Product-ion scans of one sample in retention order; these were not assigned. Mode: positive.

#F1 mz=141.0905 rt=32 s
high, >33%: 97.0654	141.0923
mid, 8-33%: 85.0635	95.0827	113.0589	117.0219	123.0853	124.0391
low, <8%: 97.0274	99.0783

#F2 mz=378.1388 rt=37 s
high, >33%: 199.0594
mid, 8-33%: 137.0565	140.0434	177.1033	183.0597	192.0927	200.0620	207.0644	213.0380	303.0842

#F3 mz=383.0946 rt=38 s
high, >33%: 383.0973
mid, 8-33%: 207.0658	217.0643	225.1116	257.0720
low, <8%: 84.0802	222.1055	222.1416	277.1440	321.1436

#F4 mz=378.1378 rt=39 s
high, >33%: 199.0600
mid, 8-33%: 123.0383	140.0476	176.0398	181.0565	200.0629
low, <8%: 163.0782	193.0374	223.0115	224.0894

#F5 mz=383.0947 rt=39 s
high, >33%: 383.0957
mid, 8-33%: 157.0447	181.0470	184.0741	185.0417	199.0947	203.0542	207.0749	276.1923	381.1258

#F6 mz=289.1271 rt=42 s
high, >33%: 230.0804	289.1269
mid, 8-33%: 125.0697	157.0800	159.0741	185.0637	212.0695
low, <8%: 129.0677	218.1120	237.0046

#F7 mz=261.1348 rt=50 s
high, >33%: 132.9607	143.1042	175.0778	176.0845	178.0702	180.0910	204.0088	209.1172	225.0153	225.1452

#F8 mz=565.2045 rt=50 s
high, >33%: 188.0703	205.0979
mid, 8-33%: 146.0630	159.0887	206.1085	249.1932	250.1699	267.1237	286.0596	383.0912

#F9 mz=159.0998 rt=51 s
high, >33%: 97.0641	141.0906
mid, 8-33%: 99.0854	141.0615
low, <8%: 99.0528	108.0255	112.0824	114.0962	142.0942	147.0623

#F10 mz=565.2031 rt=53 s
high, >33%: 188.0700	205.0967
mid, 8-33%: 140.0468	146.0602	189.0737	199.0611	254.1116	270.1414	383.0907	389.1062

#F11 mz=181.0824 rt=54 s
high, >33%: 181.0828
mid, 8-33%: 171.0838
low, <8%: 85.0278	109.0429	123.0384	125.1020	153.0068	153.0894	163.0889	165.0545

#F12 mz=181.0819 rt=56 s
high, >33%: 181.0844
mid, 8-33%: 159.9667
low, <8%: 85.0296	89.9442	98.9615	121.0669	123.0436	142.0238	143.0798	153.0484

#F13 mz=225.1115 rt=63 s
high, >33%: 225.1082
mid, 8-33%: 209.1523
low, <8%: 101.0580	105.1102	113.0543	161.0474	172.9510	194.0284	200.9473	207.0673

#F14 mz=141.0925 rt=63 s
high, >33%: 97.0640	141.0909
mid, 8-33%: 113.0951	123.0785
low, <8%: 81.0685	95.0533	95.0840	98.0677	117.0290	127.0541

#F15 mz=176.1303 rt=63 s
high, >33%: 141.0901	159.1016
mid, 8-33%: 97.0638
low, <8%: 95.0810	123.0812	125.1014	140.0451	142.0947	157.1329	159.0795

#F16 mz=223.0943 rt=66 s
high, >33%: 223.0963
mid, 8-33%: 95.0656	150.0997	162.1272	182.0796	221.0905
low, <8%: 120.0528	165.0565	187.0745	211.0115

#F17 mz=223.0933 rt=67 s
high, >33%: 223.0952
low, <8%: 87.0427	155.9849	159.0191	162.0466	163.1185	195.1247	202.0508	207.0549	207.1377

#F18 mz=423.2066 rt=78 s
high, >33%: 223.0927	225.1091
mid, 8-33%: 139.0416	151.0390	183.1039	223.0482	228.9827	245.1434	288.0790	302.0539

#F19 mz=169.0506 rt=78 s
high, >33%: 141.0539	169.0497
mid, 8-33%: 111.0088	111.0412	123.0797	126.0289	151.0790	155.0583
low, <8%: 108.0740	109.0570

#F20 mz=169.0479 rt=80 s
high, >33%: 141.0542	169.0492
mid, 8-33%: 126.0307	151.0777	155.0511
low, <8%: 102.9943	108.0225	111.0458	120.0333	123.0779

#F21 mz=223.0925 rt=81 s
high, >33%: 223.0944
low, <8%: 97.0503	107.0723	117.9362	138.0469	163.1168	172.9464	188.0716	205.0766	211.0725

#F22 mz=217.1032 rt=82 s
high, >33%: 183.1007
mid, 8-33%: 99.0437	141.0887	155.1210	184.1045	201.1137
low, <8%: 127.0743	165.0893	199.0973	217.1047

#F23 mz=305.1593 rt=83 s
high, >33%: 137.0626	138.0633
mid, 8-33%: 123.0783	148.0530	151.0360	152.0463	214.0714	258.0941	285.0253	303.0843

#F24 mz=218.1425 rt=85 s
high, >33%: 183.1019
mid, 8-33%: 99.0422	127.0764	144.0807	165.0885	184.1061	201.1133
low, <8%: 85.0641	147.0817	155.1045

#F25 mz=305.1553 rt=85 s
high, >33%: 137.0602	305.1581
mid, 8-33%: 113.0592	123.0476	151.0749	172.9396	211.0563	213.0970	215.0745	303.0841

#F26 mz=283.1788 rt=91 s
high, >33%: 89.0612	97.9919	109.0647	153.0559	177.1116	179.0836	199.0636	223.0946	226.0250	281.1280

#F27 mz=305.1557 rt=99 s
high, >33%: 137.0592	305.1586
mid, 8-33%: 122.0361
low, <8%: 136.8510	138.0599	182.0730	183.0752	219.0873	234.0731	303.0770

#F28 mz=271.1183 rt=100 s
high, >33%: 228.1134	271.1197
mid, 8-33%: 153.0940	155.0313	186.0890	195.1246	229.1161
low, <8%: 155.0510	212.0564	234.1700

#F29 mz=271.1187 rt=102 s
high, >33%: 271.1179
mid, 8-33%: 181.0815	228.1110
low, <8%: 87.0433	149.0631	153.0225	173.1268	187.0941	212.0711	226.1006

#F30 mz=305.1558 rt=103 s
high, >33%: 137.0595	305.1597
mid, 8-33%: 138.0619	241.0781
low, <8%: 122.0407	139.0378	207.0450	209.0566	213.0936	268.0614

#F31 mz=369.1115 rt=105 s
high, >33%: 122.0337	123.0431	137.0582	167.0699	197.0882	210.0962	223.0897	283.0974	308.0802	349.1376

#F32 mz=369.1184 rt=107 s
high, >33%: 369.1169
mid, 8-33%: 132.0207	137.0584	167.0679	209.0728	301.1176	315.1251	351.1844	367.1438	367.2030

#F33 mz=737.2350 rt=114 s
high, >33%: 498.1507	498.6544	499.1549
mid, 8-33%: 185.0797	186.0808	219.0184	313.0555	501.1632	502.1642	517.1234

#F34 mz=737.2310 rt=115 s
high, >33%: 185.0803	498.1516	499.1561
mid, 8-33%: 201.0064	319.1347	340.0935	347.1405	351.1016	501.1566	517.1226

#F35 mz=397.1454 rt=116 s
high, >33%: 167.0681	209.0759	397.1395
mid, 8-33%: 132.0803	168.0725	171.0800	185.1027	203.1402	235.0902	345.1328

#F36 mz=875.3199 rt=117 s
high, >33%: 501.1577	502.1584
mid, 8-33%: 185.0779	397.1465
low, <8%: 281.1033	399.2075	496.2120	498.1396	615.0723	633.2510

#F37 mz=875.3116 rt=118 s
high, >33%: 501.1573
mid, 8-33%: 397.1472	502.1606
low, <8%: 133.0465	185.0802	234.0850	265.0881	281.0881	496.2040	503.1760

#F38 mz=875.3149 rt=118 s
high, >33%: 501.1567
mid, 8-33%: 397.1483	502.1628
low, <8%: 185.0796	187.0851	214.1183	395.1580	398.1484	497.2099	503.1541

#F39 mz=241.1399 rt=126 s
high, >33%: 241.1420
mid, 8-33%: 223.1291
low, <8%: 99.0524	109.0676	126.0526	181.0898	194.0851	217.0732	225.1452	229.0898

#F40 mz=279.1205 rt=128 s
high, >33%: 279.1223
mid, 8-33%: 111.0826	131.0865	145.1197	186.0655	189.0951	225.1505	243.1183	243.1585	251.1900

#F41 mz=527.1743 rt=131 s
high, >33%: 271.0346	527.1757
mid, 8-33%: 156.0112	207.1387	269.1388	279.1137	283.1497	284.1495	343.1041	525.2986

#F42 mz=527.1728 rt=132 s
high, >33%: 527.1752
mid, 8-33%: 267.1536	271.0285	283.1515	465.1720
low, <8%: 156.0141	255.1230	267.1236	269.1406	329.0815

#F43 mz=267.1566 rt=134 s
high, >33%: 267.1579
mid, 8-33%: 249.1165
low, <8%: 89.0217	146.0933	165.0838	180.0394	234.1699	245.0727	246.0674	249.0800

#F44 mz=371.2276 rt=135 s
high, >33%: 89.0593	133.0863	177.1100	369.1882	371.2313
mid, 8-33%: 207.1201	221.1394	285.0642	327.2026	369.2257

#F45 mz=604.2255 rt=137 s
high, >33%: 181.0491
mid, 8-33%: 167.0681	182.0549	205.0507	209.0783	227.0931	228.0956	247.1336	265.1459	343.0995

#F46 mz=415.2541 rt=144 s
high, >33%: 89.0585	133.0860	221.1369	415.2563
mid, 8-33%: 123.1139	177.1103	202.1056	216.1228	413.1800	413.2125

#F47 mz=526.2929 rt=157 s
high, >33%: 181.0492	219.1000	526.2913
mid, 8-33%: 151.0376	185.0814	189.0885	343.1016
low, <8%: 220.1026	237.1171	283.1532

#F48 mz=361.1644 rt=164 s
high, >33%: 157.0628	163.0749	165.0694	167.0731	181.0849	189.0908	285.1132	315.1210	317.1416	343.1544

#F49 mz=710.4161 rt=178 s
high, >33%: 89.0603	710.4217
mid, 8-33%: 307.1472	339.1763	339.2122	367.1996	381.2245	395.2085	657.3728	708.4540

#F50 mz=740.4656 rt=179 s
high, >33%: 740.4671
mid, 8-33%: 89.0585	133.0847	177.1132	723.4377	724.4420
low, <8%: 309.1857	351.2096	367.1976	723.3486

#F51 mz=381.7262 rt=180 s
high, >33%: 89.0613	133.0852	166.0916	188.1063	362.2198	363.1827	373.2159
mid, 8-33%: 90.0627	177.1136	267.1295

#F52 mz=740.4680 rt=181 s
high, >33%: 89.0592	133.0871	740.4644
mid, 8-33%: 181.0499	291.1429	335.1772	353.1954	409.2174	411.2072	723.4421

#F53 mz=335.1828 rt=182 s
high, >33%: 335.1841
low, <8%: 148.0680	153.0952	167.0721	253.1880	299.1914	317.1638	317.1959	319.1339	319.1619

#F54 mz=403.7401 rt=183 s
high, >33%: 89.0604	133.0849	144.0765	166.0900	177.1125	188.1029	384.2341	384.7436	395.2260
mid, 8-33%: 210.1173

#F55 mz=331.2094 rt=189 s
high, >33%: 331.2074
mid, 8-33%: 329.1930
low, <8%: 83.0510	144.0913	155.1020	156.1079	249.1141	279.1960	297.2100	313.1628

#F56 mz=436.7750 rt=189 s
high, >33%: 89.0589	133.0866	177.1105	221.1357
mid, 8-33%: 102.0692	124.0808	146.0930	181.0487	428.2622	435.2272

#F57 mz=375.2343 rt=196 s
high, >33%: 375.2362
low, <8%: 152.0408	181.0542	183.0835	209.1339	245.9301	275.1918	339.2108	359.1531	367.8643

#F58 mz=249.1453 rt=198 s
high, >33%: 249.1460
mid, 8-33%: 151.1116
low, <8%: 119.0830	147.0491	161.0953	166.9074	197.1327	203.1387	228.0844	247.1088

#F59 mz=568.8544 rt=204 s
high, >33%: 184.0734
mid, 8-33%: 89.0585	133.0851	144.0754	177.1099	188.1068	210.1172	243.1513	567.3002	568.8525

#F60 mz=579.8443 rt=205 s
high, >33%: 89.0605	133.0858	177.1104	209.0789	568.8453	569.3536	571.8287	577.3478
mid, 8-33%: 188.1001	569.8593

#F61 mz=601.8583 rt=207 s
high, >33%: 87.0442	89.0608	133.0836	177.1127	590.8706	591.3758	593.3337	593.8510	599.3780	601.8608

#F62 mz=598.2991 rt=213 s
high, >33%: 184.0739	598.2986
mid, 8-33%: 595.3381
low, <8%: 124.9992	167.0756	185.0734	595.2286	595.3968	596.3043	596.3439

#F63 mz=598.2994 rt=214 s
high, >33%: 184.0724	598.2988
low, <8%: 125.0001	167.0702	185.0760	186.0793	595.2895	595.3432	596.2255	596.3498

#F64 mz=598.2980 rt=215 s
high, >33%: 184.0728	598.2958
mid, 8-33%: 595.3422	596.3606
low, <8%: 125.0005	185.0670	249.1371	267.1547	299.1100	596.2400

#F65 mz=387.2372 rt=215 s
high, >33%: 387.2344
mid, 8-33%: 149.0968	226.1279	351.2167	353.2276	369.1340
low, <8%: 335.2211	337.1059	352.2102	385.2203

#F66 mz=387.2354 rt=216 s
high, >33%: 387.2369
mid, 8-33%: 229.1439	385.2157
low, <8%: 99.0461	121.1077	226.1153	318.2102	323.1986	333.1933	385.1607

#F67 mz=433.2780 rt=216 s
high, >33%: 433.2764
mid, 8-33%: 205.0834	335.1742
low, <8%: 191.0678	255.1292	287.1471	287.1687	353.1302	415.2060	431.2117

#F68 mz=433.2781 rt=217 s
high, >33%: 433.2754
mid, 8-33%: 287.1491	431.2413
low, <8%: 125.0949	165.0913	191.0593	346.1524	373.1742	377.2477	401.1633

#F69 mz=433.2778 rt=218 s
high, >33%: 433.2789
mid, 8-33%: 431.2637
low, <8%: 95.0868	167.0733	191.1464	209.0816	281.1423	397.1303	415.2314	431.2159

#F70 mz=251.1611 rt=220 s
high, >33%: 251.1606
mid, 8-33%: 219.1000
low, <8%: 83.0511	150.9926	166.1013	179.1090	191.1105	209.0696	223.1767	231.1091

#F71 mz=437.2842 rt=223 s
high, >33%: 435.2411	437.2904
mid, 8-33%: 125.0951	127.0764	417.2628	435.1999
low, <8%: 137.0918	151.0758	165.0889	430.2078

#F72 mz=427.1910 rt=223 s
high, >33%: 425.2178	427.1948
mid, 8-33%: 99.0418	119.0856	167.1082	179.1143	261.1814	375.2149	393.2618	409.2590

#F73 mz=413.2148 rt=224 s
high, >33%: 413.2121
mid, 8-33%: 143.1083	245.1427	377.2369
low, <8%: 169.1160	197.0800	239.1289	323.1288	397.2337	411.2359

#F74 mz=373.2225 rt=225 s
high, >33%: 373.2239
mid, 8-33%: 97.0999	139.0731	145.1006	189.1118	291.1930	355.2113	371.1440	371.1753	371.2281

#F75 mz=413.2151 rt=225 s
high, >33%: 413.2117
mid, 8-33%: 183.0994	393.2578	411.2717
low, <8%: 93.0696	139.1099	211.0928	251.1604	253.1038	411.2038

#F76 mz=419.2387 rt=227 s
high, >33%: 419.2386
mid, 8-33%: 125.0945	167.0724	181.0490	191.0693	403.2144	417.2208	417.2590
low, <8%: 181.0847	261.1256

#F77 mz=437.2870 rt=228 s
high, >33%: 437.2870
mid, 8-33%: 435.2329	435.2700
low, <8%: 129.0605	217.1044	265.1210	407.2325	419.2801	420.2683	422.2668

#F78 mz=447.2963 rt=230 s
high, >33%: 447.2917
mid, 8-33%: 171.1021	429.2574	445.2330
low, <8%: 109.0644	189.1100	245.1472	393.2599	393.2948	431.2455

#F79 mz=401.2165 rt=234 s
high, >33%: 401.2202
mid, 8-33%: 83.0863	125.0931	175.0981	189.1110	195.0975	213.1075	227.0581	227.1279	383.2134

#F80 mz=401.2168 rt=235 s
high, >33%: 401.2125
mid, 8-33%: 157.0849	175.0951	189.1170	213.1111	227.1266	293.2118	381.2288	399.2616	399.3024

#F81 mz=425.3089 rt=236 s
high, >33%: 117.0904	175.1357
mid, 8-33%: 83.0506	123.0395	233.1749	251.1830	275.1336	423.1988	423.2315	425.3116

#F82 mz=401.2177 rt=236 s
high, >33%: 401.2133
mid, 8-33%: 125.0971	157.0846	171.1033	181.1213	189.1117	227.1249	383.1995	399.2947
low, <8%: 175.0945

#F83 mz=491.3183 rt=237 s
high, >33%: 491.3194
low, <8%: 121.0630	143.1036	167.0677	245.1203	475.2729	475.3245	480.2950	489.2420	489.2838

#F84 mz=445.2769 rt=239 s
high, >33%: 445.2739
mid, 8-33%: 123.0792	209.1559	227.0567	247.1351	409.2573	411.2775	443.1841
low, <8%: 227.1224	413.2143

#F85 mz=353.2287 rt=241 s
high, >33%: 353.2318
mid, 8-33%: 351.2155
low, <8%: 86.0980	139.0766	162.0925	196.1430	222.1136	259.1679	306.1404	351.1786

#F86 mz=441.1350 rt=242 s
high, >33%: 130.0144	139.1120	156.0117	268.1186	285.0196	423.1173	425.1192	441.1348
mid, 8-33%: 115.0743	245.0678

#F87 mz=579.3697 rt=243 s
high, >33%: 579.3622
mid, 8-33%: 577.3292
low, <8%: 179.1070	229.1440	337.1943	437.2526	522.3121	576.2903	576.3424	577.2537

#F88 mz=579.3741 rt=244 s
high, >33%: 577.3316
mid, 8-33%: 192.1387	293.1748	337.2001	419.2143	463.2702	522.3027	541.3331	576.3227	576.3776

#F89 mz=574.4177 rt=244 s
high, >33%: 175.1345	191.1084	251.1727	309.1996	503.3338	521.3520	538.2783	571.3012	572.3094	572.3541

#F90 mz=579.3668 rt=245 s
high, >33%: 577.3389	579.3622
mid, 8-33%: 167.0706	255.1677	373.1859	463.2608	561.3462	563.3526	564.3815	576.3708

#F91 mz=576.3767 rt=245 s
high, >33%: 95.0458	117.0900	379.2068	405.2251	420.2546	539.2302	557.3867	573.2993	574.3110	576.3761

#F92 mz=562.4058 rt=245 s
high, >33%: 113.0896	166.0918	217.1427	233.1148	251.1287	507.3643	559.3236	559.3690	560.2892	560.3249

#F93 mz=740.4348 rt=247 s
high, >33%: 184.0732	740.4352
mid, 8-33%: 582.3095	723.4207
low, <8%: 133.1064	245.1369	436.2212	471.1852	733.0938	738.3899

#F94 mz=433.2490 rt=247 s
high, >33%: 227.1280	245.1374	415.2339
mid, 8-33%: 125.0955	171.1023	189.1110	228.1300	246.1419	397.2223
low, <8%: 398.2260

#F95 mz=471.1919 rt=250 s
high, >33%: 245.0697	471.1879
mid, 8-33%: 125.1004	153.0901	247.1133	263.0780	301.0948	319.1144	453.2549	469.2691

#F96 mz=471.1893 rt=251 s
high, >33%: 471.1905
mid, 8-33%: 227.0587	227.1171	245.0688	263.0807	301.1033	319.1049	415.2126	469.2067	469.2691

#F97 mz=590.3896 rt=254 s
high, >33%: 590.3930
mid, 8-33%: 196.1349	229.1358	245.1440	399.1954	399.2419	535.2986	537.3399	572.3774	588.3431

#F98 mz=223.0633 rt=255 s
high, >33%: 223.0649
mid, 8-33%: 136.0643	149.1311	155.1005	167.0461	183.0461	193.1001	207.0256	207.1353	210.0119

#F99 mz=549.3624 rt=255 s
high, >33%: 549.3610
mid, 8-33%: 547.2869	547.3571
low, <8%: 121.0941	153.0565	156.0103	184.0733	249.1429	289.1428	391.2049

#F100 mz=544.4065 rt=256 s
high, >33%: 117.0885	143.1094	175.1277	217.0703	273.1448	527.3815	541.2630	542.3117	544.3992
mid, 8-33%: 324.1280
